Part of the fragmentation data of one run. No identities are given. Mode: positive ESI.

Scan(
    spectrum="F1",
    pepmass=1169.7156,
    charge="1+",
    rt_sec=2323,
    Mz=np.array([587.366,767.297,785.761,864.972,871.890,1058.063,1121.579,1126.744,1151.821,1153.158]),
    RelativeIntensity=np.array([31,28,42,33,22,40,33,23,30,100])
)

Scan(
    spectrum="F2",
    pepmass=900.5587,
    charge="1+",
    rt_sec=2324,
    Mz=np.array([142.948,184.073,468.158,485.203,509.202,586.194,675.033,731.393,763.330,813.442]),
    RelativeIntensity=np.array([5,46,2,31,11,3,3,3,3,100])
)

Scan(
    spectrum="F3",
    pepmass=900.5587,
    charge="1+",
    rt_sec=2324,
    Mz=np.array([287.065,715.701,813.586,814.604,815.703,841.787,842.688,868.646,882.661,883.770]),
    RelativeIntensity=np.array([13,14,100,19,7,4,5,4,30,7])
)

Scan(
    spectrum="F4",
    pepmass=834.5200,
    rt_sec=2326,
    Mz=np.array([647.699,648.700,649.678,721.722,722.749,736.676,816.659]),
    RelativeIntensity=np.array([11,16,100,6,6,3,3])
)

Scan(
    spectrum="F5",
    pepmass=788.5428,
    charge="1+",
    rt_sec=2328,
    Mz=np.array([184.107,404.395,485.315,603.669,647.617,729.630,756.776,769.932,770.673,771.806]),
    RelativeIntensity=np.array([60,17,7,100,68,6,8,6,54,11])
)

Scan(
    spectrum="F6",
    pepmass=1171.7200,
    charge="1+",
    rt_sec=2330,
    Mz=np.array([309.084,665.599,691.600,736.719,811.742,831.467,849.607,1051.768,1135.844,1153.487]),
    RelativeIntensity=np.array([7,7,7,7,11,16,100,8,8,10])
)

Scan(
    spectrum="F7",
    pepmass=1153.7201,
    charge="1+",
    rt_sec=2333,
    Mz=np.array([520.711,521.706,522.706,682.767,683.831,684.837,844.901,845.759,846.824,1135.984]),
    RelativeIntensity=np.array([9,19,10,10,14,15,18,40,100,9])
)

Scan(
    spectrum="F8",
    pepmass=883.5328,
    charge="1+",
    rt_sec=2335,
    Mz=np.array([623.652,697.728,698.695,865.801]),
    RelativeIntensity=np.array([59,8,100,8])
)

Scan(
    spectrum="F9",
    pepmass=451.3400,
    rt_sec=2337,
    Mz=np.array([107.065,109.046,125.059,139.064,149.063,151.073,167.045,185.087,267.245,433.431]),
    RelativeIntensity=np.array([6,5,16,23,52,12,100,5,8,21])
)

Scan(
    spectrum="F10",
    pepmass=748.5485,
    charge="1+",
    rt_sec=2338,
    Mz=np.array([184.091,185.044,364.413,494.503,496.416,650.668,730.687,731.721]),
    RelativeIntensity=np.array([100,3,3,5,2,3,57,3])
)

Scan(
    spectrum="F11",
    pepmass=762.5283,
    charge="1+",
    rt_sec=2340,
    Mz=np.array([184.135,364.285,399.343,481.353,494.315,577.637,621.592,704.647,744.666,745.629]),
    RelativeIntensity=np.array([100,9,56,18,16,36,89,7,79,16])
)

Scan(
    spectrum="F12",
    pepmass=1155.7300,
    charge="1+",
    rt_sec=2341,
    Mz=np.array([520.637,685.625,686.799,807.673,846.216,847.790,848.896,983.732,1067.671,1138.371]),
    RelativeIntensity=np.array([64,79,82,49,83,57,57,86,49,100])
)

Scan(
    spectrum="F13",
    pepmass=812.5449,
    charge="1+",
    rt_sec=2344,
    Mz=np.array([184.115,313.298,572.438,627.658,653.637,671.629,700.738,780.638,794.639,795.721]),
    RelativeIntensity=np.array([22,12,11,100,7,52,13,10,76,9])
)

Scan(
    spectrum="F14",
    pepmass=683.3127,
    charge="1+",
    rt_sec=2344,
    Mz=np.array([252.268,253.272,256.263,264.269,265.272,282.279,283.282,504.514]),
    RelativeIntensity=np.array([12,2,3,100,27,10,3,3])
)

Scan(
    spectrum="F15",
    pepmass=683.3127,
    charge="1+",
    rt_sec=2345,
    Mz=np.array([264.274,265.267,309.265,502.577,503.579,504.673,505.705,520.592,521.601,666.289]),
    RelativeIntensity=np.array([52,12,4,63,30,10,5,18,8,100])
)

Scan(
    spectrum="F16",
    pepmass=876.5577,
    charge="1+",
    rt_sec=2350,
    Mz=np.array([142.948,184.073,485.203,789.443]),
    RelativeIntensity=np.array([4,16,31,100])
)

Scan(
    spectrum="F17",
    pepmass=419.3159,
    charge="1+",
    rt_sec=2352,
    Mz=np.array([85.120,127.072,149.006,275.120,293.158]),
    RelativeIntensity=np.array([11,40,12,100,21])
)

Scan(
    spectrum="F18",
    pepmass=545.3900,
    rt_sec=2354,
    Mz=np.array([145.071,163.149,187.158,205.208,341.388,461.532,487.588,500.483,526.522,527.570]),
    RelativeIntensity=np.array([3,6,5,4,100,3,6,5,3,20])
)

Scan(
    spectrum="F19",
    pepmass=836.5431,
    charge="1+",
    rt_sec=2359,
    Mz=np.array([184.081,482.264,649.739,650.632,651.650,695.718,738.683,777.792,800.845,818.667]),
    RelativeIntensity=np.array([6,4,19,8,100,7,4,7,4,17])
)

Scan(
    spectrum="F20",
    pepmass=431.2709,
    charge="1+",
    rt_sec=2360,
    Mz=np.array([98.984,208.953,263.082,319.146,375.208,413.077,431.268]),
    RelativeIntensity=np.array([25,4,2,31,100,3,5])
)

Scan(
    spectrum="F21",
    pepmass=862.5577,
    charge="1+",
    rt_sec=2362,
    Mz=np.array([184.128,677.737,721.832,762.710,802.541,803.775,827.822,828.719,844.719,845.768]),
    RelativeIntensity=np.array([16,23,13,14,17,15,14,19,100,16])
)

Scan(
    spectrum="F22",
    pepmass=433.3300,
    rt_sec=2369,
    Mz=np.array([85.109,127.077,141.083,275.114,289.092,293.186,307.205,320.987,415.449,416.369]),
    RelativeIntensity=np.array([64,81,80,77,82,100,75,58,86,47])
)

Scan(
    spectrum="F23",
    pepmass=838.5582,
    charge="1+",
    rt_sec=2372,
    Mz=np.array([184.122,509.370,621.666,653.633,697.726,779.723,795.711,803.778,806.627,820.714]),
    RelativeIntensity=np.array([4,4,3,100,11,18,4,4,4,27])
)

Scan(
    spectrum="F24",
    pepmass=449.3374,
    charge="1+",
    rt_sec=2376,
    Mz=np.array([123.127,137.117,375.401,379.117,389.315,391.463,393.244,413.478,431.466,432.393]),
    RelativeIntensity=np.array([7,3,5,4,11,9,11,15,100,14])
)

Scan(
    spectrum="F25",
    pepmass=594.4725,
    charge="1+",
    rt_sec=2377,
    Mz=np.array([104.107,109.101,153.957,184.073,236.093,300.806,576.438]),
    RelativeIntensity=np.array([22,2,2,100,2,2,4])
)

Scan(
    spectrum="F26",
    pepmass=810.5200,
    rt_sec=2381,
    Mz=np.array([184.084,623.646,624.679,625.649,669.669,712.663,751.745,792.683,793.668]),
    RelativeIntensity=np.array([11,11,18,100,9,4,2,7,4])
)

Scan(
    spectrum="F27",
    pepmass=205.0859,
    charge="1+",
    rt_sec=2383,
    Mz=np.array([112.849,149.133,163.114,175.077,182.972]),
    RelativeIntensity=np.array([62,100,65,59,61])
)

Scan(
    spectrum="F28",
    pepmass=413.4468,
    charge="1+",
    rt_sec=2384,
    Mz=np.array([95.085,101.059,111.044,129.055,171.005,189.016,301.141,302.143,327.343,328.347]),
    RelativeIntensity=np.array([6,5,9,11,10,20,100,11,6,8])
)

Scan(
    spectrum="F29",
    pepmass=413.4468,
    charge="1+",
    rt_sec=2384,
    Mz=np.array([129.082,171.156,255.287,269.197,301.190,313.328,377.426,395.399,396.471,397.352]),
    RelativeIntensity=np.array([10,7,12,24,32,7,17,100,35,6])
)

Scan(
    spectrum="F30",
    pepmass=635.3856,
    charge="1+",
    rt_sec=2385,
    Mz=np.array([401.322,457.386,513.423,523.378,579.434,580.042]),
    RelativeIntensity=np.array([3,32,10,5,100,5])
)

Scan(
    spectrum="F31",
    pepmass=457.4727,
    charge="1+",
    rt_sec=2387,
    Mz=np.array([120.967,149.059,203.139,222.786,325.311,326.346,337.273,357.390,401.188,402.192]),
    RelativeIntensity=np.array([5,5,8,4,9,8,11,6,100,13])
)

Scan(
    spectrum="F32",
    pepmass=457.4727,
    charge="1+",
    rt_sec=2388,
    Mz=np.array([203.220,271.244,325.252,359.318,397.348,401.237,402.322,412.414,439.487,440.459]),
    RelativeIntensity=np.array([12,10,18,15,20,100,33,11,74,30])
)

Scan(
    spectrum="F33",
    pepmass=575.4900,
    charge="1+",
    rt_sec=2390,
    Mz=np.array([237.221,238.209,263.160,264.234,319.320,320.284,321.260,517.519,557.530,558.560]),
    RelativeIntensity=np.array([11,11,8,9,12,17,5,5,21,100])
)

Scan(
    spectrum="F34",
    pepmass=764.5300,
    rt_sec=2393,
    Mz=np.array([184.092,401.404,437.286,480.335,547.542,623.585,721.477,732.669,746.629,747.630]),
    RelativeIntensity=np.array([29,16,11,12,12,100,15,12,56,11])
)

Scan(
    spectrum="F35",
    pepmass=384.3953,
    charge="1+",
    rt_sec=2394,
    Mz=np.array([119.114,163.164,177.158,201.202,241.207,248.028,251.212,311.376,365.902,366.704]),
    RelativeIntensity=np.array([29,25,47,38,27,21,27,39,57,100])
)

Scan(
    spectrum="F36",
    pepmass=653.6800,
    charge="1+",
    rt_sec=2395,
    Mz=np.array([326.405,327.382,328.367,635.646,636.643]),
    RelativeIntensity=np.array([48,100,49,5,3])
)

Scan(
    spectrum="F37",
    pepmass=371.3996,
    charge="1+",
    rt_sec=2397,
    Mz=np.array([129.020,146.981,203.160,259.241,283.286,297.223,315.302,329.320,354.353,355.187]),
    RelativeIntensity=np.array([29,22,11,100,21,11,16,16,16,29])
)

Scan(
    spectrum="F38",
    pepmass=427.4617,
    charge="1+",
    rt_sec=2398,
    Mz=np.array([165.109,205.158,269.253,287.235,315.246,353.389,371.409,409.459,410.452,427.460]),
    RelativeIntensity=np.array([66,18,96,27,35,17,34,77,29,100])
)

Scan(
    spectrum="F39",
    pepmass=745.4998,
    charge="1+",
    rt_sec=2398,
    Mz=np.array([184.073,185.076,326.341,368.975,394.693,433.227,434.239,435.236,541.359,682.364]),
    RelativeIntensity=np.array([100,15,11,7,6,11,13,12,6,6])
)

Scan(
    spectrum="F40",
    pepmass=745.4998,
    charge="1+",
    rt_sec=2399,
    Mz=np.array([184.100,433.326,434.343,435.469,573.552,604.655,647.689,685.670,727.672,728.654]),
    RelativeIntensity=np.array([31,22,24,22,75,41,27,21,100,21])
)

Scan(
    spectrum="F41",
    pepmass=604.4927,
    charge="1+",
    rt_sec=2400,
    Mz=np.array([266.266,293.276,517.513,544.601,546.625,558.591,559.607,569.625,586.584,587.657]),
    RelativeIntensity=np.array([6,47,6,7,11,11,100,5,48,31])
)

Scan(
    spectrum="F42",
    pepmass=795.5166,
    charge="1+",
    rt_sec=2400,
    Mz=np.array([129.055,184.073,185.077,293.226,311.237,313.274,367.264,385.273,612.465,795.510]),
    RelativeIntensity=np.array([8,100,9,17,43,47,8,46,8,13])
)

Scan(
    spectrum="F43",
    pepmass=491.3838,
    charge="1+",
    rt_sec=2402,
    Mz=np.array([378.320,431.453,433.491,434.514,435.420,445.385,455.548,473.537,474.469,483.054]),
    RelativeIntensity=np.array([6,7,37,5,7,8,13,100,11,6])
)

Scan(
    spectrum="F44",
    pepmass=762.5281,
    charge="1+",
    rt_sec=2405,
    Mz=np.array([184.107,399.343,424.469,480.486,494.439,577.739,621.643,623.068,744.685,745.741]),
    RelativeIntensity=np.array([67,63,16,13,13,28,39,8,100,14])
)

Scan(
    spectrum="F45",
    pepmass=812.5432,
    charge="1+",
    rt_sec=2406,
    Mz=np.array([184.096,423.453,625.784,627.642,671.655,700.774,753.735,776.846,780.718,794.741]),
    RelativeIntensity=np.array([17,6,5,100,21,8,6,5,7,47])
)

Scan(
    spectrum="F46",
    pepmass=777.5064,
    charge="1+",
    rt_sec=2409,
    Mz=np.array([184.059,185.047,293.346,311.344,313.284,385.330,449.444,636.687,758.838,759.720]),
    RelativeIntensity=np.array([35,5,5,7,14,44,5,5,3,100])
)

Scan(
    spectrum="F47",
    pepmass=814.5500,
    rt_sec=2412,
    Mz=np.array([184.002,185.061,558.335,597.589,629.626,673.618,778.652,782.702,796.671,797.513]),
    RelativeIntensity=np.array([42,8,7,100,92,57,7,8,88,7])
)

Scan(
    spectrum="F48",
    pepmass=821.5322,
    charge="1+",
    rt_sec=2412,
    Mz=np.array([95.085,184.073,185.077,293.227,311.237,339.289,385.273,483.254,638.482,680.489]),
    RelativeIntensity=np.array([3,100,12,5,9,52,15,4,8,5])
)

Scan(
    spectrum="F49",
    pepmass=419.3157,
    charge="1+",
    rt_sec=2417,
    Mz=np.array([127.090,149.029,275.136,293.189,401.453]),
    RelativeIntensity=np.array([36,48,100,28,6])
)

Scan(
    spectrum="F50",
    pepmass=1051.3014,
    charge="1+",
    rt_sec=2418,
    Mz=np.array([547.520,851.699,953.799,963.011,971.905,1000.942,1015.011,1018.937,1032.863,1033.886]),
    RelativeIntensity=np.array([21,22,27,28,22,20,32,21,33,100])
)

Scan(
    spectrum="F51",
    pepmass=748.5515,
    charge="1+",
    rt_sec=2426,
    Mz=np.array([184.126,364.333,385.457,390.393,492.400,496.545,565.544,607.575,689.583,730.711]),
    RelativeIntensity=np.array([100,11,6,7,3,5,2,10,10,45])
)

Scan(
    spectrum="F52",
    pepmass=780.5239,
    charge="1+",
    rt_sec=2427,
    Mz=np.array([184.080,364.286,392.390,417.419,621.706,639.628,667.514,719.676,721.604,762.688]),
    RelativeIntensity=np.array([34,8,11,7,7,100,7,15,9,66])
)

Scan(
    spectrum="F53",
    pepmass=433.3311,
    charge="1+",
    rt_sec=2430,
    Mz=np.array([127.120,141.132,149.066,275.134,289.224,293.192,307.254,321.051,415.432,416.426]),
    RelativeIntensity=np.array([77,81,12,100,78,45,39,14,19,12])
)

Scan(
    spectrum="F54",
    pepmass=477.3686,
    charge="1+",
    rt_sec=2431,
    Mz=np.array([403.451,417.438,419.408,421.385,432.458,435.704,441.487,445.476,459.489,460.471]),
    RelativeIntensity=np.array([19,15,13,8,7,5,9,27,100,48])
)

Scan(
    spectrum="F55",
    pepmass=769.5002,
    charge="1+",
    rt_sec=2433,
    Mz=np.array([195.002,313.260,431.295,433.320,457.290,459.309,574.645,597.613,628.621,751.609]),
    RelativeIntensity=np.array([9,9,10,75,100,15,8,100,11,28])
)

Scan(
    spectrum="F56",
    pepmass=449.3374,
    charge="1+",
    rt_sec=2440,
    Mz=np.array([123.128,313.285,314.256,351.435,389.339,391.459,392.364,393.484,431.450,432.421]),
    RelativeIntensity=np.array([7,28,5,4,11,12,4,8,100,13])
)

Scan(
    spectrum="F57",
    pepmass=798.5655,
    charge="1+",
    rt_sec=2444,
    Mz=np.array([184.023,407.315,496.497,657.594,739.672,762.588,780.690,781.627]),
    RelativeIntensity=np.array([26,3,3,13,6,2,100,2])
)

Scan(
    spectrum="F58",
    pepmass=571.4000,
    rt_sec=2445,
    Mz=np.array([199.206,255.256,297.178,315.202,513.529,515.615,553.466,554.570,557.707,563.132]),
    RelativeIntensity=np.array([9,14,14,21,11,15,100,43,10,28])
)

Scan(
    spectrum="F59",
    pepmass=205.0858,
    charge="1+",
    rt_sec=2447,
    Mz=np.array([111.091,114.003,123.939,130.071,133.076,143.883,157.963,163.967,187.073,205.089]),
    RelativeIntensity=np.array([52,53,49,58,50,64,53,100,72,84])
)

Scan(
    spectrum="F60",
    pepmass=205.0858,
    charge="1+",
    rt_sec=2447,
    Mz=np.array([145.086,146.115,149.141,161.043,163.069,164.049,177.167]),
    RelativeIntensity=np.array([9,3,100,3,2,20,6])
)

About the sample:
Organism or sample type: Mus musculus; MERS coronavirus
Mass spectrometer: LTQ Orbitrap Velos
Preparation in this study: MPLEx chloroform/methanol extraction of lung homogenate; lipid (organic) phase analysed by LC-MS/MS on an LTQ Orbitrap Velos, positive mode, HSS T3 column.
This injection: dose: 5x10^4 pfu; strain: C57BL/6J-hDPP4; material: lung; treatment: icMERS-CoV MA1 infection, 5x10^4 pfu; time: day 2; method: lipidomics LC-MS/MS positive mode, LTQ Orbitrap Velos, HSS T3
Study: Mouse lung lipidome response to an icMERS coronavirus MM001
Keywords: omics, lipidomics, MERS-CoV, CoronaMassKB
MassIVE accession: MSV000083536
